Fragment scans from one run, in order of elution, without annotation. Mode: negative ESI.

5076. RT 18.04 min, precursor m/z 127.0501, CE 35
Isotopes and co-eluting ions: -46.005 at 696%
52.004 → 381; 61.948 → 380; 85.039 → 999; 120.059 → 312; 127.050 → 463

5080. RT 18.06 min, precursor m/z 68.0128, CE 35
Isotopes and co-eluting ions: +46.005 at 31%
50.002 → 353; 65.997 → 32; 68.013 → 999

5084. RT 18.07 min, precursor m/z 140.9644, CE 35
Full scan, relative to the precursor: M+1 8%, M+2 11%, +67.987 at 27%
63.961 → 50; 74.993 → 999

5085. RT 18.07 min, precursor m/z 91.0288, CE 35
50.002 → 221; 59.966 → 38; 64.018 → 54; 66.990 → 25; 74.990 → 480; 77.936 → 22; 85.063 → 25; 89.075 → 25; 91.029 → 999

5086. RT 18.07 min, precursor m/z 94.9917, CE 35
76.969 → 999; 94.992 → 334

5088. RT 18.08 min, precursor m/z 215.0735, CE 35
65.957 → 105; 66.965 → 223; 144.000 → 50; 144.008 → 56; 147.100 → 98; 148.961 → 211; 149.115 → 134; 174.940 → 61; 192.951 → 37; 215.073 → 999

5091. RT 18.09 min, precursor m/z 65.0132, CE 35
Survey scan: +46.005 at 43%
64.005 → 24; 64.969 → 8; 65.013 → 999

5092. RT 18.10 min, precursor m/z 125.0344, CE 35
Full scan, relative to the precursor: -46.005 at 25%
58.029 → 243; 65.053 → 235; 65.997 → 436; 66.909 → 252; 67.029 → 499; 82.040 → 231; 125.035 → 999

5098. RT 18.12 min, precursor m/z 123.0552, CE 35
58.029 → 166; 64.018 → 67; 65.013 → 130; 79.029 → 83; 81.045 → 849; 82.029 → 352; 82.040 → 80; 95.060 → 70; 96.044 → 62; 123.055 → 999

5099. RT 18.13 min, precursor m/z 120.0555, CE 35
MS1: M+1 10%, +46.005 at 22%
65.013 → 28; 65.997 → 10; 79.029 → 44; 93.008 → 19; 93.044 → 11; 94.992 → 35; 105.032 → 17; 120.056 → 999

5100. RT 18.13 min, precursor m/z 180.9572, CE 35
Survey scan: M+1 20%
74.993 → 999; 140.964 → 424; 158.975 → 143; 180.957 → 42

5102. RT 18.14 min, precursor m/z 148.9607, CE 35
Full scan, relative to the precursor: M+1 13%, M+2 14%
74.993 → 590; 106.040 → 35; 148.961 → 999

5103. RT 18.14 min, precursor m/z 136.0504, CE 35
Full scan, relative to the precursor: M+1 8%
65.013 → 128; 65.997 → 128; 67.029 → 171; 78.958 → 283; 95.024 → 166; 96.032 → 249; 106.040 → 177; 109.040 → 300; 118.040 → 305; 136.051 → 999

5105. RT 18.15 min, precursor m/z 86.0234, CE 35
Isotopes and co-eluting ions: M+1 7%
67.008 → 73; 69.889 → 48; 69.964 → 53; 73.019 → 50; 73.078 → 57; 86.024 → 999

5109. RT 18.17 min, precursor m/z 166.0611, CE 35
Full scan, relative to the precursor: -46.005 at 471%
74.993 → 86; 79.956 → 999; 80.964 → 66; 81.045 → 53; 82.040 → 89; 97.040 → 129; 109.040 → 60; 123.056 → 50; 124.051 → 202; 125.035 → 57

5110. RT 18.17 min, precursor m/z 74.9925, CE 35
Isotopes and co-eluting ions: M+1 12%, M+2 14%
74.993 → 999

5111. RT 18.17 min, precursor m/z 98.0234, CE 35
53.079 → 26; 66.009 → 27; 67.002 → 24; 70.029 → 33; 73.009 → 35; 98.023 → 999

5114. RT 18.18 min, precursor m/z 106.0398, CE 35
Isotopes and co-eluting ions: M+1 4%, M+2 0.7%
64.018 → 123; 65.013 → 152; 79.029 → 9; 106.040 → 999

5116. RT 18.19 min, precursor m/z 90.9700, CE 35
50.002 → 75; 64.018 → 11; 65.013 → 10; 67.013 → 9; 74.990 → 97; 90.970 → 999

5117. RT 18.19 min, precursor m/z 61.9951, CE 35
60.992 → 6; 61.987 → 999; 61.995 → 380

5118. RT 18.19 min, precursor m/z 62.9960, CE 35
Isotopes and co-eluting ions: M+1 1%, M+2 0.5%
60.992 → 5; 62.996 → 999

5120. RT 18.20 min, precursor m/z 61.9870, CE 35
60.992 → 7; 61.987 → 999; 61.995 → 363

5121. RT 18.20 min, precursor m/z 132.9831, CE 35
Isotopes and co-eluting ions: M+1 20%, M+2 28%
65.013 → 25; 67.029 → 8; 74.990 → 11; 74.993 → 86; 91.029 → 30; 92.024 → 10; 92.032 → 9; 93.000 → 33; 106.040 → 20; 132.983 → 999

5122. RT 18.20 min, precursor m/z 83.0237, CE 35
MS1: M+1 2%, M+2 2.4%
56.000 → 7; 65.013 → 14; 65.997 → 5; 68.000 → 6; 83.024 → 999

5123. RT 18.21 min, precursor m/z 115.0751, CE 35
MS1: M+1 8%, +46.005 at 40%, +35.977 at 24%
59.013 → 51; 71.013 → 55; 71.049 → 171; 73.039 → 213; 74.993 → 460; 89.013 → 80; 115.075 → 999

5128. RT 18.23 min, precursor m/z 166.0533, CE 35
65.013 → 28; 74.993 → 25; 79.956 → 562; 80.964 → 40; 81.045 → 24; 82.040 → 44; 97.039 → 45; 124.051 → 85; 136.052 → 24; 166.054 → 999

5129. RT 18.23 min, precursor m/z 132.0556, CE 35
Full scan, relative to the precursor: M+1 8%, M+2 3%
64.018 → 65; 65.013 → 151; 67.029 → 598; 74.993 → 125; 81.045 → 186; 91.029 → 999; 105.045 → 319; 132.056 → 921

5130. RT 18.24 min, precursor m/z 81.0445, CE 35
64.018 → 56; 65.013 → 174; 66.008 → 8; 78.958 → 8; 81.045 → 999

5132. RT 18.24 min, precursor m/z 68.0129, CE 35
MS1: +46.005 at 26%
50.002 → 355; 65.997 → 28; 68.013 → 999

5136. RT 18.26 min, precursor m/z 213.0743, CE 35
63.961 → 104; 64.969 → 216; 92.049 → 32; 93.053 → 40; 136.043 → 28; 141.001 → 36; 142.004 → 48; 147.100 → 71; 149.115 → 126; 213.078 → 999

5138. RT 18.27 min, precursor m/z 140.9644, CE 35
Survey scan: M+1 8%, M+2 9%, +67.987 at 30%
63.961 → 53; 74.993 → 999

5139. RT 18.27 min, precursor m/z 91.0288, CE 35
50.002 → 277; 64.018 → 53; 65.013 → 23; 69.915 → 22; 74.990 → 347; 91.029 → 999

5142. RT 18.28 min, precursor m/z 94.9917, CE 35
76.969 → 999; 94.992 → 363

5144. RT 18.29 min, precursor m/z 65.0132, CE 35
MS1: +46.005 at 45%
64.005 → 27; 64.969 → 6; 65.013 → 999

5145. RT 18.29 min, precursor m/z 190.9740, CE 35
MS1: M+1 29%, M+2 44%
74.993 → 6; 90.970 → 22; 132.983 → 21; 134.981 → 6; 150.959 → 25; 164.939 → 55; 190.974 → 999

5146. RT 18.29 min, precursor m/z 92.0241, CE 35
50.002 → 66; 65.013 → 999; 92.024 → 637

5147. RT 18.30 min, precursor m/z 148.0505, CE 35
65.013 → 123; 65.997 → 59; 74.993 → 999; 92.049 → 60; 105.044 → 59; 106.040 → 167; 121.039 → 84; 146.097 → 62; 148.051 → 447

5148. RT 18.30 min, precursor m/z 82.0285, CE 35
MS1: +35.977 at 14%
64.018 → 62; 65.997 → 95; 66.009 → 56; 82.029 → 999

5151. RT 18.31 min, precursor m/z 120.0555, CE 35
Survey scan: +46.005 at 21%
61.987 → 30; 65.013 → 38; 65.997 → 17; 69.905 → 14; 72.978 → 14; 79.029 → 26; 93.008 → 24; 94.992 → 73; 120.056 → 999

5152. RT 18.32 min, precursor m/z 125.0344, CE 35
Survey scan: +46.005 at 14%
58.029 → 245; 65.997 → 497; 67.029 → 627; 82.928 → 224; 95.061 → 198; 105.086 → 182; 106.064 → 188; 125.035 → 999

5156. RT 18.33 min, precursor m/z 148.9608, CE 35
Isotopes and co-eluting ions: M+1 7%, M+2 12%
74.993 → 568; 106.040 → 24; 148.961 → 999

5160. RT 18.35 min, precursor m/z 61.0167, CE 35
60.992 → 999

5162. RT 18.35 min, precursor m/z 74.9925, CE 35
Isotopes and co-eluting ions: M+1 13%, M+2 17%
74.993 → 999

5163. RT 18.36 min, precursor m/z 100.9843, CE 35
56.995 → 478; 58.029 → 705; 60.992 → 307; 67.099 → 167; 70.048 → 174; 73.095 → 184; 73.924 → 157; 74.993 → 999

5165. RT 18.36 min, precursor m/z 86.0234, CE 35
56.932 → 50; 61.063 → 48; 66.894 → 51; 86.023 → 999

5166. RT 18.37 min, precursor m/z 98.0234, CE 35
70.029 → 28; 83.024 → 24; 98.023 → 999

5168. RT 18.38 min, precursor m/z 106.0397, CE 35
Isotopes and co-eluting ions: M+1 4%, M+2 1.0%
64.018 → 106; 65.013 → 151; 79.029 → 10; 106.040 → 999

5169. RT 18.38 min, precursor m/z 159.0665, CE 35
65.013 → 480; 74.993 → 822; 76.990 → 171; 78.918 → 999; 93.053 → 212; 106.040 → 990; 118.040 → 359; 119.048 → 258; 132.056 → 593; 159.067 → 893

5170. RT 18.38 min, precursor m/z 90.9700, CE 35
50.002 → 53; 59.966 → 8; 64.018 → 10; 65.013 → 8; 66.890 → 8; 66.936 → 7; 74.990 → 106; 90.970 → 999

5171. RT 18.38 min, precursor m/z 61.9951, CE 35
60.992 → 7; 61.987 → 999; 61.995 → 404

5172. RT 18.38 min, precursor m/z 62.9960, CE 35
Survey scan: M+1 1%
60.992 → 5; 62.996 → 999

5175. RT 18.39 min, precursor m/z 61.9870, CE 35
60.992 → 7; 61.987 → 999; 61.995 → 399

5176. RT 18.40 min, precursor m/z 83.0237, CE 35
65.013 → 16; 65.997 → 5; 68.000 → 6; 83.024 → 999

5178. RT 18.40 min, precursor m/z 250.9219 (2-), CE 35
74.993 → 377; 202.947 → 533; 215.937 → 652; 224.942 → 707; 237.904 → 494; 237.920 → 379; 237.932 → 778; 250.922 → 441; 268.965 → 756; 276.942 → 999

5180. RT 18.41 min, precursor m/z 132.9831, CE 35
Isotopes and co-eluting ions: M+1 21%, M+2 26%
65.013 → 27; 67.029 → 8; 74.993 → 90; 82.040 → 11; 91.029 → 29; 92.032 → 5; 93.000 → 30; 106.029 → 6; 106.040 → 27; 132.983 → 999

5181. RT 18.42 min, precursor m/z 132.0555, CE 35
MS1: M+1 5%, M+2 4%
64.018 → 85; 65.013 → 152; 67.029 → 672; 74.993 → 140; 77.013 → 62; 81.045 → 198; 91.029 → 999; 93.000 → 47; 105.045 → 247; 132.056 → 942

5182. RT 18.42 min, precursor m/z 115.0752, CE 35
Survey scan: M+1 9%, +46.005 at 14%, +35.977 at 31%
52.918 → 40; 59.013 → 48; 59.943 → 36; 71.013 → 67; 71.049 → 222; 73.039 → 203; 74.993 → 479; 89.013 → 68; 115.075 → 999

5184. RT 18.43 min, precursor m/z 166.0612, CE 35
79.956 → 999; 80.964 → 49; 81.045 → 81; 82.040 → 66; 97.039 → 133; 124.051 → 191; 125.035 → 60; 139.050 → 62

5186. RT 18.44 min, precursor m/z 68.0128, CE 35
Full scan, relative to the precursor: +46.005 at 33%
50.002 → 393; 65.997 → 29; 68.013 → 999

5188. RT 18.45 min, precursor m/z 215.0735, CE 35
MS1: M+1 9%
65.957 → 110; 66.965 → 233; 142.996 → 40; 144.000 → 48; 144.008 → 53; 147.100 → 83; 148.961 → 225; 149.115 → 134; 174.940 → 58; 215.073 → 999

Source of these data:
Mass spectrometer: Q Exactive
Study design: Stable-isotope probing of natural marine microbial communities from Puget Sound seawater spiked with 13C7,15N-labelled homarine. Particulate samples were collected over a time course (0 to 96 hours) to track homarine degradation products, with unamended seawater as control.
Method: HILIC negative mode DDA
Setting: Puget Sound seawater, 8 m depth, summer
Dose: 90 nM
Material: marine particulate matter on filter
Latitude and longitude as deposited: 48.15 N, 123.01 W
Treatment: 13C7,15N-labelled homarine
Time: 0 hours
Data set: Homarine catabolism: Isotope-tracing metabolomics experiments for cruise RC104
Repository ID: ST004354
